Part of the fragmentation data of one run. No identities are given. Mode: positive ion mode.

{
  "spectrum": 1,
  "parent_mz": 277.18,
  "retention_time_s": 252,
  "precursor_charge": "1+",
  "mzs": [55.0549,67.0547,69.0705,79.0546,81.0703,83.0862,91.0546,93.0701,95.0498,95.0858,105.0699,107.0857,109.0649,109.1012,111.0442,111.0809,119.0852,121.1013,133.1010,135.1166,137.0595,138.0636,147.1168,149.1321,159.1172,161.0955,161.1327,175.1114],
  "intensities": [5,13,6,9,20,5,5,22,3,12,7,13,8,7,10,4,10,10,7,10,100,4,11,5,4,5,5,5]
}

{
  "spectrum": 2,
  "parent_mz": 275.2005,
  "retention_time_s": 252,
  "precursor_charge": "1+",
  "mzs": [55.0549,64.9967,67.0548,69.0705,79.0547,81.0703,83.0860,91.0545,93.0703,95.0858,105.0701,107.0858,109.1014,119.0856,121.0648,121.1012,131.0854,133.1011,135.0806,135.1166,145.1011,147.1167,149.0962,159.1164,161.1321,173.1326,257.1888,275.2002],
  "intensities": [21,13,24,25,19,34,12,44,35,28,76,34,14,70,13,25,28,100,12,14,27,63,18,21,15,12,13,80]
}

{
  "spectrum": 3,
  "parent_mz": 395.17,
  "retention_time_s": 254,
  "mzs": [57.0706,79.0220,98.0967,99.1000,182.1538,293.1070,294.0919,295.1469,311.1168,312.1188,335.1787,353.1910,395.1752],
  "intensities": [3,1,100,2,14,1,1,2,45,4,1,4,4]
}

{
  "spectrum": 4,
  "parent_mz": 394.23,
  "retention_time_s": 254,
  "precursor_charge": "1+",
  "mzs": [69.0705,78.0977,81.0701,98.0967,182.1542,195.0991,195.9982,196.1000,235.1299,275.1626,294.0885,311.1168,333.2032,334.2047,394.2254],
  "intensities": [3,2,3,100,15,16,2,2,11,2,2,46,19,5,5]
}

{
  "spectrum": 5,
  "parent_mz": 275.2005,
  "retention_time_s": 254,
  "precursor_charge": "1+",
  "mzs": [55.0549,67.0548,69.0705,79.0547,81.0703,83.0860,91.0546,93.0702,95.0858,105.0701,107.0858,109.0653,109.1014,119.0857,121.1012,131.0855,133.1012,134.1049,135.0807,135.1168,137.0597,145.1010,147.1166,149.0959,159.1168,161.1324,163.1117,275.2004],
  "intensities": [27,44,28,40,67,22,59,51,42,100,45,20,20,92,30,29,98,15,14,19,29,35,70,25,24,20,16,83]
}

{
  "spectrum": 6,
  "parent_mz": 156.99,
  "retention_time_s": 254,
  "mzs": [53.9398,60.9870,61.0113,63.0028,72.9376,73.9382,74.9380,78.9975,90.9481,92.9485,95.0495,97.0079,102.0913,106.9922,110.0714,113.9637,114.9665,115.9642,116.0053,116.9721,125.0026,126.9553,130.0080,131.9743,133.9502,133.9745,144.9659,148.0182],
  "intensities": [4,1,2,2,4,2,31,14,1,10,1,27,2,79,3,4,3,100,1,2,90,5,2,1,3,16,1,2]
}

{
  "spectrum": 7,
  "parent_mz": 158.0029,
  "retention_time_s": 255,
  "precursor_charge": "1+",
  "mzs": [55.9351,60.9868,63.0027,72.9377,74.9381,76.9334,78.9975,88.9689,89.9402,90.9480,92.9484,97.0079,102.0916,106.9921,107.9506,114.9716,115.9642,117.9596,125.0025,125.9608,128.9507,130.0078,133.9746,135.9453,146.9612,148.0187,153.9556,158.0023],
  "intensities": [14,2,2,2,8,3,19,2,1,3,3,28,4,100,3,2,20,8,95,2,16,3,3,8,4,2,2,2]
}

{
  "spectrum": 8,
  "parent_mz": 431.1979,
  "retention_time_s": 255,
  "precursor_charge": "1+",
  "mzs": [119.0608,195.0920,220.0868,221.0892,237.1127,284.8938,296.1206,313.1150,313.1443,314.1481,431.1971],
  "intensities": [2,8,100,5,18,1,1,1,51,7,79]
}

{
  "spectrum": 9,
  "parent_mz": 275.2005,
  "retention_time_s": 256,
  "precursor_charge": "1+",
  "mzs": [55.0549,67.0549,69.0705,79.0546,81.0704,83.0858,91.0545,93.0701,95.0859,105.0701,107.0858,109.1015,117.0699,119.0856,121.0651,121.1012,131.0856,133.1011,135.0803,135.1165,145.1011,147.1167,149.0960,159.1166,161.1319,163.1114,257.1895,275.2002],
  "intensities": [23,32,27,25,47,13,52,35,36,96,27,16,18,84,15,27,27,100,21,16,32,66,15,23,18,13,12,100]
}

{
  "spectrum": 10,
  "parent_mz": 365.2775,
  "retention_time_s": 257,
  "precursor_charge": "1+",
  "mzs": [67.0546,71.0952,79.0216,81.0701,83.0862,95.0496,95.0860,109.0652,113.0598,119.0859,126.0526,130.1581,133.1012,135.0802,149.0955,162.9113,183.1746,191.1436,240.2319,262.2140,307.2716,308.2755,365.2776],
  "intensities": [2,2,2,2,2,3,4,2,6,4,74,1,2,2,2,2,2,3,67,34,100,3,7]
}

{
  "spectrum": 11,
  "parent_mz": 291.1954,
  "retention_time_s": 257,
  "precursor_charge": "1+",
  "mzs": [55.0550,57.0343,67.0548,79.0547,81.0704,83.0861,91.0545,93.0703,95.0496,95.0858,97.1016,105.0704,107.0856,109.0650,117.0702,119.0856,121.0651,121.1014,125.0963,131.0858,133.1011,135.0803,145.1011,147.0804,149.0963,157.1013,161.0966,273.1844],
  "intensities": [34,25,45,56,91,25,29,47,29,28,32,29,51,62,46,97,34,33,28,41,28,100,51,75,35,23,32,33]
}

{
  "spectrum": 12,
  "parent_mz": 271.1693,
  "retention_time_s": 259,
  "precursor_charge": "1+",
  "mzs": [55.0549,57.0342,67.0548,79.0549,81.0704,93.0702,107.0857,117.0702,119.0858,129.0699,131.0857,135.0805,145.0644,145.1012,147.0807,157.0649,157.1014,159.0804,160.0840,173.0962,185.0960,197.0954,199.1113,201.0909,211.1117,215.1429,253.1590,271.1689],
  "intensities": [4,5,4,5,4,4,3,5,5,3,3,7,2,4,3,3,4,100,4,7,12,4,4,4,6,6,6,68]
}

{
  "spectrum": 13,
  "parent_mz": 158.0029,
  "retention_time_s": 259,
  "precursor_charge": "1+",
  "mzs": [55.9351,57.0705,60.9869,63.0027,72.9377,74.9381,76.9335,78.9975,88.9688,90.9480,92.9484,97.0079,102.0916,106.9922,107.9508,114.9716,115.9642,117.9597,125.0026,128.9508,130.0079,133.9746,135.9454,135.9698,146.9612,148.0185,153.9558,158.0030],
  "intensities": [13,1,2,2,2,7,2,21,2,3,2,29,5,100,2,2,19,7,95,16,2,3,8,1,5,2,2,2]
}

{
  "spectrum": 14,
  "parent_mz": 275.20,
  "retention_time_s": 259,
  "mzs": [55.0549,67.0548,69.0705,79.0547,81.0704,83.0860,88.0761,91.0546,93.0703,95.0859,105.0702,106.0866,107.0857,109.1015,117.0700,119.0857,121.1015,131.0857,133.1012,145.1010,147.1167,149.0959,159.1168,161.1325,173.1326,256.2625,257.1904,275.2005],
  "intensities": [23,26,19,22,40,17,23,50,34,27,80,25,32,15,15,73,20,27,100,25,67,14,29,23,13,19,12,80]
}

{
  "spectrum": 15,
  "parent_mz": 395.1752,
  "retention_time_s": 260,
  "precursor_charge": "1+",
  "mzs": [57.0705,81.0702,85.0651,96.0810,98.0968,99.0999,165.0888,182.1541,251.1881,283.1114,294.0894,311.1170,312.1187,335.1791],
  "intensities": [2,1,1,2,100,1,1,18,1,2,2,55,2,1]
}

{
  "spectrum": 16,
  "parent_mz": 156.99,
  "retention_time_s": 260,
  "mzs": [53.9398,60.9871,61.0113,63.0027,72.9377,73.9380,74.9380,78.9975,92.9484,97.0079,102.0917,106.9922,107.0493,110.0713,113.9638,114.9668,115.9642,116.9724,125.0026,126.9554,130.0077,131.9739,132.9758,133.9505,133.9746,144.9658,148.0185,156.9902],
  "intensities": [3,1,2,1,3,2,30,12,9,25,1,66,1,2,4,2,100,2,75,5,2,2,1,2,18,1,1,1]
}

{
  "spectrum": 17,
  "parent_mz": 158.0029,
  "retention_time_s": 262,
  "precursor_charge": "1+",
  "mzs": [55.9351,60.9868,63.0028,72.9376,74.9380,76.9334,78.9975,88.9688,90.9480,92.9485,97.0079,102.0917,106.9922,107.9506,114.9717,115.9642,117.9350,117.9596,125.0026,128.9507,130.0078,133.9744,135.9453,135.9700,146.9611,148.0183,153.9555,158.0024],
  "intensities": [13,2,2,2,9,3,20,2,3,2,31,4,100,3,2,21,2,9,98,15,2,4,7,2,4,2,2,2]
}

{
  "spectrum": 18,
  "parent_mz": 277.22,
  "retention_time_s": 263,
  "mzs": [55.0547,57.0705,67.0545,69.0702,79.0547,81.0702,83.0857,91.0546,93.0702,95.0859,97.0648,105.0699,107.0856,109.1014,119.0859,121.1012,131.0852,133.1012,135.1166,147.1162,149.1325,159.1166,177.1274,179.1065,219.1381,235.1689,236.1723],
  "intensities": [1,12,1,2,3,3,1,2,5,3,1,2,4,1,2,4,1,2,4,2,2,2,1,9,2,100,9]
}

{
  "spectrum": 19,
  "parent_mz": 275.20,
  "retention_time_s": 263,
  "mzs": [55.0549,67.0548,69.0704,71.0497,79.0548,81.0703,83.0861,91.0546,93.0702,95.0858,105.0701,107.0857,109.1012,117.0697,119.0856,121.1012,131.0854,133.1011,135.0804,145.1012,147.1167,149.0960,159.1167,161.1322,163.1115,173.1325,257.1897,275.2000],
  "intensities": [15,28,26,11,22,49,15,53,35,37,88,32,12,13,82,21,30,100,11,30,77,18,31,24,14,23,15,91]
}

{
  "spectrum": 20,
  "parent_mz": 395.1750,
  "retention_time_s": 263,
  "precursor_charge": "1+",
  "mzs": [57.0704,81.0703,85.0649,96.0809,98.0967,99.1004,182.1537,214.0283,235.1288,294.0894,295.1479,311.1168,312.1201,318.3192,335.2184,395.1750],
  "intensities": [2,2,2,2,100,1,14,2,1,2,1,51,2,1,2,2]
}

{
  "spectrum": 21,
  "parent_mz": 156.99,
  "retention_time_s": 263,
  "mzs": [53.9398,60.9871,61.0113,63.0027,72.9376,73.9381,74.9381,78.9975,88.9528,92.9484,97.0079,102.0918,106.9922,110.0715,113.9639,114.9648,115.9642,116.0054,116.9723,125.0026,126.9554,130.0077,133.9507,133.9745,142.0773,148.0182,156.9903],
  "intensities": [3,1,2,1,4,1,30,14,1,10,26,1,72,3,3,3,100,2,3,79,4,1,2,17,2,1,1]
}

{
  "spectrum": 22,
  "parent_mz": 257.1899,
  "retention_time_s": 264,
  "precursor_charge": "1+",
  "mzs": [69.0705,95.0860,101.9503,107.0855,109.1014,119.0857,121.1012,131.0854,133.1013,135.0807,143.0851,145.1012,157.1007,159.1168,171.1169,173.1324,183.1168,185.1325,187.1118,187.1482,197.1327,199.1480,201.1271,213.1636,215.1793,234.9520,239.1792,257.1895],
  "intensities": [14,22,14,24,18,26,100,19,20,19,25,53,43,41,37,56,25,20,14,13,33,66,16,25,26,18,38,92]
}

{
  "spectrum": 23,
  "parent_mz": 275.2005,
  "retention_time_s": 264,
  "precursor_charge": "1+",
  "mzs": [55.0549,57.0705,67.0548,69.0704,79.0547,81.0703,83.0859,91.0546,93.0703,95.0859,105.0702,107.0858,109.1013,117.0703,119.0856,121.1013,131.0856,133.1012,135.0809,135.1171,145.1009,147.1167,159.1169,161.1321,173.1322,179.1065,235.1690,275.2001],
  "intensities": [13,14,16,13,20,22,9,23,25,20,41,22,11,10,38,22,17,40,10,13,14,34,20,12,24,11,100,31]
}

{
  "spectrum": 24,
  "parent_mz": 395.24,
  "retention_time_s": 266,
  "mzs": [57.0705,64.9955,64.9979,85.0652,96.0812,98.0967,99.1001,182.1537,311.0800,311.1167,312.1198,322.3700,329.1954,335.2177,395.2398],
  "intensities": [2,1,7,1,1,100,1,17,2,52,4,1,1,2,1]
}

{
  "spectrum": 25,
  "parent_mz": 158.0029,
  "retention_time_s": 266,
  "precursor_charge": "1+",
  "mzs": [55.9351,60.9869,63.0027,72.9377,74.9381,76.9335,78.9975,88.9688,90.9480,92.9484,95.0494,97.0079,102.0916,106.9921,107.9507,114.9717,115.9642,117.9346,117.9596,125.0025,128.9507,130.0077,133.9745,135.9452,146.9611,148.0185,153.9559,158.0027],
  "intensities": [12,1,2,2,8,3,20,2,3,2,1,30,4,100,2,2,19,1,8,90,14,2,3,7,4,2,2,2]
}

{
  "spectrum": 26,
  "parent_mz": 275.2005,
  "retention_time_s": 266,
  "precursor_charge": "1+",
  "mzs": [55.0549,67.0548,69.0705,79.0546,81.0705,91.0546,93.0702,95.0858,105.0701,107.0494,107.0857,109.0648,109.1015,117.0699,119.0857,121.1010,131.0853,133.1012,135.0807,145.1011,147.1167,149.0961,157.1010,159.1165,161.1323,173.1323,257.1889,275.2002],
  "intensities": [18,30,29,29,40,52,38,26,76,16,31,8,18,8,82,26,26,100,22,37,73,20,9,35,21,33,8,97]
}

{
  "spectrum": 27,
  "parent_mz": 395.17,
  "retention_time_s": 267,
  "mzs": [57.0704,85.0651,96.0810,98.0967,99.1000,182.1535,195.1001,214.0285,234.9135,235.1298,294.0913,311.1168,312.1214,366.8432],
  "intensities": [1,1,2,100,2,14,1,1,1,1,2,54,2,1]
}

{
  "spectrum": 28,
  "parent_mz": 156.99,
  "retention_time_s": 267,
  "mzs": [53.9398,61.0113,63.0028,72.9376,73.9381,74.9380,78.9975,90.9480,92.9484,97.0079,102.0915,106.9921,110.0715,113.9637,114.9655,115.9641,116.0054,116.9717,125.0025,126.9554,130.0077,131.9741,133.9503,133.9745,144.9655,148.0177,156.9904],
  "intensities": [3,1,1,3,1,32,13,1,11,25,1,64,3,3,2,100,1,2,76,5,1,1,2,18,1,2,1]
}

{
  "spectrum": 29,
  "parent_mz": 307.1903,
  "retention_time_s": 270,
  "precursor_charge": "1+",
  "mzs": [55.0548,57.0342,67.0548,79.0546,81.0704,83.0496,91.0546,93.0702,95.0857,105.0701,107.0492,107.0858,109.0649,111.0443,117.0698,119.0855,131.0854,133.1013,135.0804,135.1171,145.1011,147.0798,147.1164,159.0796,161.0962,171.1166,177.1274,205.1587],
  "intensities": [11,20,11,8,16,73,9,11,11,10,8,11,7,100,4,9,9,11,9,3,7,7,4,8,4,3,8,4]
}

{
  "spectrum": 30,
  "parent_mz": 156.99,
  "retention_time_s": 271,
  "mzs": [53.9397,55.0550,60.9871,61.0113,63.0028,72.9377,73.9382,74.9380,78.9975,83.0860,92.9484,97.0079,102.0915,106.9922,110.0714,113.9640,114.9655,115.9642,116.9725,125.0025,126.9553,130.0079,132.9760,133.9499,133.9745,144.9655,148.0182,156.9902],
  "intensities": [2,1,1,2,1,2,1,32,12,1,11,24,1,62,3,3,2,100,2,75,4,1,1,2,18,1,1,1]
}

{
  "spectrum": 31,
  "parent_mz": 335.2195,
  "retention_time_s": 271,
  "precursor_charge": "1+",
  "mzs": [60.0452,83.9370,105.0703,114.1215,247.1537,265.1655,335.2187],
  "intensities": [4,3,4,3,7,15,100]
}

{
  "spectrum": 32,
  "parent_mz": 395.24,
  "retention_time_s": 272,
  "mzs": [57.0706,85.0650,96.0814,98.0968,99.0999,182.1538,195.0995,232.1434,294.0905,311.1170,312.1197,335.2170,395.2384],
  "intensities": [2,1,1,100,1,19,8,1,1,57,1,7,7]
}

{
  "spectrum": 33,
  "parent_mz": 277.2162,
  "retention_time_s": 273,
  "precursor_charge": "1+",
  "mzs": [55.0185,55.0549,67.0548,69.0705,71.0497,79.0547,81.0704,83.0859,91.0546,93.0703,95.0859,97.0651,97.1015,105.0703,107.0858,109.1014,111.0805,119.0857,121.1012,123.1169,133.1012,135.1167,147.1167,149.1324,151.1117,161.1323,163.1477,277.2159],
  "intensities": [9,24,39,26,9,48,58,24,18,100,54,13,10,17,67,25,11,23,80,9,23,69,23,34,9,12,10,35]
}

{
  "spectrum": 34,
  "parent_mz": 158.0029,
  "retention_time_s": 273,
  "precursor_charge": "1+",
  "mzs": [55.9351,57.0706,60.9868,63.0027,72.9377,74.9381,76.9334,78.9975,88.9690,90.9481,92.9484,97.0079,102.0916,106.9922,107.9506,114.9718,115.9642,116.9607,117.9596,125.0026,128.9508,130.0078,133.9746,135.9453,146.9613,148.0186,153.9556,158.0029],
  "intensities": [11,3,2,2,2,9,3,19,2,2,3,29,4,97,2,2,23,2,10,100,14,2,3,7,4,1,3,2]
}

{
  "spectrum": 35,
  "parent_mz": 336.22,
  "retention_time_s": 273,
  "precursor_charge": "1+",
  "mzs": [67.0550,79.0547,81.0704,95.0856,107.0858,111.0807,133.1012,156.9373,182.0633,189.1844,207.1602,224.7834,243.1073,283.1424,290.8495,336.2223],
  "intensities": [12,17,20,23,19,21,13,10,11,11,11,12,19,14,18,100]
}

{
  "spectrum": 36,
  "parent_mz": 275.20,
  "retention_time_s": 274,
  "mzs": [55.0549,67.0547,69.0704,79.0548,81.0704,91.0546,93.0704,95.0859,105.0702,107.0859,109.0651,109.1014,117.0699,119.0857,121.1013,131.0856,133.1013,135.0802,135.1174,137.0963,145.1009,147.1166,149.0963,159.1168,161.1323,239.1793,257.1888,275.1999],
  "intensities": [18,29,23,21,40,45,31,27,82,36,7,21,14,79,24,23,100,8,8,7,30,60,16,17,19,9,16,78]
}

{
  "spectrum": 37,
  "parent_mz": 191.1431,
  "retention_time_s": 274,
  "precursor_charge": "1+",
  "mzs": [61.0112,67.0549,69.0703,71.0497,81.0704,85.0654,93.0703,95.0858,97.0652,105.0702,105.9633,107.0858,109.0649,109.1014,119.0856,121.1012,123.0806,131.0855,133.1012,135.0804,145.1008,147.1169,149.0959,149.1328,150.9509,163.0278,173.1325,191.1427],
  "intensities": [15,22,12,48,13,18,27,16,16,34,31,100,12,73,15,73,28,50,55,28,22,38,14,34,11,18,66,87]
}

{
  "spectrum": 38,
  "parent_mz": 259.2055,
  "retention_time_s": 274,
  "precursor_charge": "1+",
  "mzs": [55.0548,69.0705,81.0700,91.0547,93.0703,95.0859,105.0701,107.0859,117.0701,119.0858,121.1013,129.0699,131.0857,133.1012,143.0855,145.1010,147.1167,157.1010,159.1167,161.1328,171.1160,173.1325,185.1322,199.1483,207.8755,225.8866,241.1946,259.2054],
  "intensities": [12,21,39,11,20,23,53,12,37,64,24,28,44,66,23,61,64,29,100,22,30,61,49,28,35,34,28,83]
}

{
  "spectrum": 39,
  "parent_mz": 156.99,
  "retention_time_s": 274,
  "mzs": [53.9397,60.9871,61.0113,63.0027,72.9376,73.9381,74.9380,78.9975,92.9484,97.0079,106.9922,110.0715,113.9639,114.9667,115.9642,116.9718,125.0025,126.9553,130.0080,133.9507,133.9745,148.0184],
  "intensities": [2,1,1,1,3,1,30,11,9,21,55,2,2,2,100,2,68,4,1,2,17,2]
}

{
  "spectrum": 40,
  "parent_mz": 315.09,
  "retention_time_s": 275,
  "mzs": [60.0448,95.0858,123.0444,137.0595,138.0635,138.9364,151.0385,163.0386,172.9479,256.0735,259.0962,260.0995,271.0629,272.0668,282.0515,283.0599,284.0625,285.0718,286.0829,287.0899,292.0464,299.0567],
  "intensities": [2,3,4,100,3,2,2,33,2,2,64,3,2,3,2,26,7,2,12,9,2,2]
}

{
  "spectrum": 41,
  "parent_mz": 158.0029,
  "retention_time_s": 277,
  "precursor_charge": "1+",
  "mzs": [55.9350,60.9869,63.0027,72.9377,74.9380,76.9334,78.9975,88.9688,90.9480,92.9483,94.9439,97.0079,102.0916,106.9921,107.9507,114.9719,115.9641,117.9596,125.0025,128.9507,130.0079,133.9745,135.9452,135.9699,146.9612,148.0183,153.9556,158.0025],
  "intensities": [10,1,2,1,8,3,18,2,2,3,1,32,3,94,2,1,21,9,100,13,2,4,6,2,4,2,2,2]
}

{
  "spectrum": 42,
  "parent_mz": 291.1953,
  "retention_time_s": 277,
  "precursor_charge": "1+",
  "mzs": [55.0185,55.0549,57.0342,67.0549,79.0547,81.0704,83.0858,91.0547,93.0702,95.0858,105.0702,107.0492,107.0857,109.0649,117.0701,129.0696,131.0853,135.0803,136.0836,143.0857,145.1013,149.0961,157.1008,159.1167,161.0961,175.1120,217.1582,273.1845],
  "intensities": [9,8,22,11,16,14,4,8,14,9,10,3,16,49,9,6,12,100,3,3,10,9,6,7,10,4,8,6]
}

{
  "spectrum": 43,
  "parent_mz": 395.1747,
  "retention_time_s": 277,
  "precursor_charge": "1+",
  "mzs": [57.0705,95.0859,96.0810,98.0967,99.1002,182.1538,201.0697,293.1055,294.0904,311.1166,329.1977,395.1728],
  "intensities": [1,1,1,100,1,17,1,1,2,52,1,2]
}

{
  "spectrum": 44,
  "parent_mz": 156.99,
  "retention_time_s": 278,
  "mzs": [53.9398,61.0112,63.0027,72.9377,73.9381,74.9380,78.9975,92.9484,97.0079,102.0916,106.9921,110.0714,113.9638,114.9660,115.9641,116.9726,125.0025,126.9553,130.0080,133.9498,133.9745,148.0183,156.9904],
  "intensities": [2,1,1,3,1,33,9,10,19,1,54,2,2,2,100,2,61,3,1,1,17,1,1]
}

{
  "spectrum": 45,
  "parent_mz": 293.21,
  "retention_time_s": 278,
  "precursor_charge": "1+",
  "mzs": [57.0341,64.9441,67.0548,69.0704,79.0548,81.0704,83.0858,91.0547,93.0704,95.0859,105.0701,107.0857,109.0650,109.1013,119.0858,121.1012,123.0804,131.0855,133.1010,135.0805,135.1169,137.0962,145.1011,147.1167,149.0960,151.1116,275.2003,293.2115],
  "intensities": [20,27,47,29,37,100,17,32,43,48,36,41,41,44,52,35,28,18,36,22,19,17,22,29,19,17,27,23]
}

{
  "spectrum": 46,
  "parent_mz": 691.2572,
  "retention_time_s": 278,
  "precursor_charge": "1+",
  "mzs": [63.0688,127.8419,133.0487,169.0111,280.7514,352.0047,400.0423,653.8685,691.2560],
  "intensities": [2,2,2,2,2,3,2,3,100]
}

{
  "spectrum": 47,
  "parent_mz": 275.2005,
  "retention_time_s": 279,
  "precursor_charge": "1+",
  "mzs": [55.0548,67.0549,69.0705,79.0546,81.0703,83.0859,91.0546,93.0702,95.0859,105.0701,107.0856,109.0649,109.1015,117.0697,119.0856,121.1012,131.0855,133.1011,134.1041,135.0802,135.1165,145.1010,147.1166,149.0959,159.1167,161.1324,173.1324,275.2000],
  "intensities": [26,36,28,25,54,20,54,47,37,89,37,17,19,16,92,29,29,100,14,15,16,32,77,22,37,24,21,77]
}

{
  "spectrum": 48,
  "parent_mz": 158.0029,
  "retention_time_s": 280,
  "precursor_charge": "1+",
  "mzs": [55.9351,57.0705,60.9869,63.0028,72.9377,74.9381,76.9335,78.9975,88.9689,90.9481,92.9483,97.0079,102.0917,106.9922,107.9507,114.9716,115.9642,117.9596,125.0026,128.9508,130.0081,133.9745,135.9453,135.9698,146.9613,148.0181,153.9559,158.0026],
  "intensities": [12,1,2,2,2,8,3,20,1,3,2,31,4,99,2,2,24,9,100,12,2,4,6,2,5,2,2,2]
}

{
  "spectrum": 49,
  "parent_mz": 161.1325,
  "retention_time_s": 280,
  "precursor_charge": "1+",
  "mzs": [55.0549,67.0548,69.0704,78.9310,79.0548,81.0704,91.0546,93.0702,95.0860,96.9415,105.0702,107.0858,111.9685,114.9562,116.9715,119.0857,119.9571,120.0891,128.9507,132.9671,133.0652,133.1012,134.1044,137.9676,138.0345,143.0852,159.1167,161.1324],
  "intensities": [1,7,4,7,11,13,18,11,7,2,37,3,3,3,1,47,17,1,1,1,1,41,2,5,5,1,1,100]
}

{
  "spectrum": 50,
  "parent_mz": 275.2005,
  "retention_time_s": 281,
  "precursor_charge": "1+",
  "mzs": [55.0549,67.0549,69.0705,79.0548,81.0703,91.0546,93.0701,95.0859,105.0702,107.0859,109.0650,109.1016,117.0700,119.0857,121.1014,131.0857,133.1012,135.0805,145.1012,147.1168,149.0958,157.1012,159.1165,161.1324,171.1167,173.1320,257.1898,275.2005],
  "intensities": [20,22,17,17,35,43,31,33,81,24,10,14,13,75,20,28,100,10,36,67,15,13,25,18,10,25,13,93]
}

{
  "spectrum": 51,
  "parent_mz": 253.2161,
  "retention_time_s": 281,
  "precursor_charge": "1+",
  "mzs": [55.0549,57.0705,67.0549,69.0705,79.0545,81.0703,83.0859,91.0546,93.0701,95.0860,97.0651,97.1014,105.0700,107.0859,109.1013,111.1170,119.0857,121.1012,123.0809,123.1171,133.1011,135.1167,137.0965,147.1167,161.1324,170.0475,174.9898,217.1950],
  "intensities": [42,16,34,100,6,66,56,17,22,76,16,53,17,32,39,18,24,28,5,7,26,29,6,13,17,7,5,13]
}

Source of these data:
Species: Euphorbiaceae
Instrument: Q-Exactive Plus
Preparation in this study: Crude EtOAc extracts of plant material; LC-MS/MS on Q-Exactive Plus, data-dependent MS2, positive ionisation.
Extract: ethyl acetate
Material: plant crude extract
Setting: New Caledonia
Method: Q-Exactive Plus, ddMS2, positive mode
Study: New Caledonian Euphorbiaceae part2
